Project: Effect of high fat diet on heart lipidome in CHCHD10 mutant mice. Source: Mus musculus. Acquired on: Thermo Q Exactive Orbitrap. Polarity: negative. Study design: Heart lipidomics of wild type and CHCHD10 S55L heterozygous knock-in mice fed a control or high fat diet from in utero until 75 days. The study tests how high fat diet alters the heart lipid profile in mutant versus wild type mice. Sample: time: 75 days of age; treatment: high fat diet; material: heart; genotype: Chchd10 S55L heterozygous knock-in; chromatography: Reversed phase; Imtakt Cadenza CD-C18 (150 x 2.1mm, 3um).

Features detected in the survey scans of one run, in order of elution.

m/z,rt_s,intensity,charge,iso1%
327.2910,440,5.9e4,1,20
335.2962,441,6.5e4,1,24
524.3962,441,5.1e4,1,38
789.3134,444,6.5e4,-,-
576.3326,446,5.0e5,1,27
382.2209,446,9.1e4,-,-
542.4063,446,8.1e4,-,-
705.3106,446,5.7e4,-,-
626.3202,447,3.1e5,-,-
549.3133,447,2.4e5,-,-
627.3282,447,2.4e5,-,-
766.3080,447,1.9e5,1,55
365.2305,447,1.8e5,-,-
820.6071,447,1.6e5,-,-
1244.6861,447,1.4e5,-,-
718.2897,447,1.4e5,-,-
656.3771,447,9.8e4,-,-
706.3433,447,8.4e4,-,-
1227.7007,448,4.0e5,-,-
716.2922,448,2.7e5,-,-
568.0143,448,1.6e5,-,-
682.3421,448,1.6e5,-,-
1229.7042,448,1.1e5,-,-
1166.6723,448,1.0e5,-,-
513.3371,449,4.3e5,1,26
1003.6734,449,2.6e5,1,71
1175.6860,449,2.6e5,-,-
699.3239,449,1.9e5,1,24
1211.6838,449,1.6e5,-,-
1266.9846,449,1.2e5,-,-
755.2964,449,1.2e5,-,-
608.3561,449,1.2e5,-,-
612.3518,450,5.7e5,1,38
1081.6969,450,3.5e5,1,73
568.0015,450,2.2e5,-,-
283.2638,450,1.6e5,-,-
1289.6679,450,1.1e5,1,80
1176.6992,451,4.0e5,1,48
1143.6958,451,3.7e5,1,61
1228.7060,451,2.8e5,-,-
293.1758,451,2.8e5,-,-
1221.6822,451,2.5e5,1,75
568.7166,451,1.9e5,-,-
612.3881,451,1.7e5,-,-
717.2948,451,1.4e5,-,-
1190.6440,451,1.3e5,1,90
1243.6731,451,1.0e5,-,-
540.3309,451,5.2e4,-,-
652.3237,452,6.2e5,-,-
713.2842,452,3.4e5,1,54
720.3109,452,2.2e5,-,-
1149.6847,452,1.5e5,-,-
709.4415,452,1.3e5,-,-
781.2727,452,1.2e5,1,71
1245.6884,452,9.7e4,-,-
236.1052,452,9.6e4,-,-
367.2639,452,7.5e4,-,-
698.3201,454,5.2e5,-,-
1465.9697,454,3.5e5,1,37
688.3209,454,3.1e5,1,35
271.2278,454,2.0e5,-,-
587.3573,454,1.6e5,-,-
1566.9641,454,8.0e4,-,-
709.2898,454,7.3e4,-,-
653.3418,455,5.2e5,1,32
594.3779,455,4.9e5,1,35
1295.6888,455,1.2e5,1,38
628.3167,455,1.1e5,-,-
1212.6866,455,7.8e4,-,-
669.3150,455,7.3e4,-,-
684.3332,455,7.0e4,-,-
669.4096,455,6.5e4,-,-
834.5317,455,5.2e4,-,-
736.2787,455,5.2e4,-,-
756.3086,456,1.0e5,-,-
506.3250,456,9.2e4,1,35
668.2873,456,5.3e4,-,-
647.3497,457,2.6e5,1,29
772.3244,457,2.4e5,1,34
513.0638,457,1.8e5,1,21
721.3278,457,1.7e5,-,-
840.3127,457,6.7e4,-,-
670.3305,457,5.9e4,-,-
1166.9926,457,5.2e4,-,-
662.3659,457,5.0e4,-,-
1312.6752,457,4.9e4,-,-
603.1140,458,2.4e5,1,32
593.0850,458,1.3e5,1,29
694.3079,458,1.2e5,1,48
834.2955,458,9.6e4,1,42
705.3105,458,9.5e4,-,-
789.3135,458,7.0e4,-,-
671.1010,458,6.3e4,-,-
902.2843,458,5.1e4,-,-
678.2922,458,4.9e4,-,-
620.1044,459,4.4e5,1,35
450.2993,459,2.5e5,1,20
329.0473,459,5.2e4,-,-
539.3522,462,6.8e4,1,37
575.3292,463,2.1e5,-,-
577.3259,463,7.9e4,1,33
650.2652,464,5.6e4,-,-
600.2689,465,4.4e5,-,-
678.2555,465,2.6e5,-,-
323.2592,465,2.6e5,1,20
606.2556,465,1.2e5,-,-
984.1510,465,1.2e5,-,-
746.2429,465,8.7e4,-,-
564.3320,465,8.5e4,-,-
1136.5695,465,8.0e4,-,-
1088.6509,465,7.1e4,-,-
554.2420,465,6.1e4,-,-
1139.6485,465,5.9e4,-,-
564.2696,467,5.1e5,-,-
1071.6606,467,2.1e5,1,48
1484.9890,467,1.4e5,-,-
648.2234,467,9.5e4,-,-
1084.5568,467,8.2e4,-,-
494.3253,467,6.4e4,-,-
582.2648,467,6.3e4,-,-
689.3762,467,6.1e4,-,-
1464.9240,468,6.3e5,1,75
632.2586,468,2.7e5,-,-
1014.5374,468,2.3e5,1,85
625.2304,468,2.1e5,1,61
667.3947,468,2.0e5,-,-
1046.5991,468,1.7e5,-,-
1005.5890,468,1.7e5,-,-
480.5908,468,1.7e5,-,-
544.2801,468,1.6e5,1,43
480.0400,468,1.4e5,-,-
1059.6026,468,1.3e5,-,-
1082.5879,468,1.2e5,-,-
1113.5673,468,1.1e5,1,63
693.2201,468,1.1e5,-,-
1082.5285,468,9.9e4,1,97
1062.5673,468,8.8e4,-,-
822.4258,468,8.4e4,-,-
1506.9700,468,8.2e4,-,-
610.2674,469,6.3e5,1,28
621.2376,469,5.8e5,1,38
1442.9429,469,5.1e5,1,73
999.5827,469,4.3e5,1,48
1486.9058,469,4.1e5,1,58
580.2345,469,3.3e5,1,34
283.2635,469,3.2e5,1,13
628.2392,469,1.9e5,1,24
480.0318,469,1.8e5,-,-
605.1748,469,1.8e5,1,47
1103.5654,469,1.7e5,1,44
1480.8937,469,1.5e5,1,87
1467.9260,469,1.4e5,-,-
1496.8588,469,1.3e5,-,-
570.2789,469,1.2e5,-,-
564.2872,469,1.1e5,-,-
679.2584,469,8.9e4,-,-
592.3236,469,8.6e4,-,-
1554.8900,469,8.1e4,-,-
634.8817,469,7.9e4,-,-
1051.5962,470,5.3e5,1,60
538.2681,470,3.6e5,-,-
1045.5785,470,1.9e5,-,-
672.3366,470,1.7e5,-,-
543.3046,470,1.4e5,-,-
1119.5858,470,1.4e5,1,88
480.5789,470,1.3e5,-,-
1063.5562,470,1.1e5,-,-
1549.8894,470,8.6e4,-,-
596.2793,470,8.2e4,-,-
1503.8800,470,7.7e4,-,-
248.9215,470,7.3e4,-,-
1081.5853,471,2.7e5,-,-
1068.5841,471,2.6e5,1,46
581.2612,471,2.1e5,-,-
594.2892,471,1.1e5,-,-
601.2717,471,1.0e5,-,-
1485.9919,471,9.9e4,-,-
627.2582,471,9.1e4,-,-
1041.5668,471,9.0e4,-,-
650.2235,471,8.5e4,-,-
650.9495,471,6.8e4,-,-
662.2401,471,6.2e4,-,-
1562.8943,471,5.8e4,-,-
231.9316,472,2.4e5,-,-
1067.5705,472,1.3e5,-,-
540.2648,472,1.3e5,-,-
421.2724,472,1.1e5,-,-
1060.6072,472,7.7e4,-,-
694.2265,472,7.7e4,-,-
792.4861,472,6.2e4,-,-
616.2436,472,6.1e4,-,-
1498.8638,472,5.6e4,-,-
506.3251,473,5.6e5,1,34
684.2722,473,2.9e5,1,31
668.2561,473,1.3e5,-,-
473.3066,473,1.2e5,-,-
539.2719,473,9.1e4,-,-
746.2435,473,8.4e4,-,-
618.2905,473,6.6e4,-,-
1088.6508,473,5.3e4,-,-
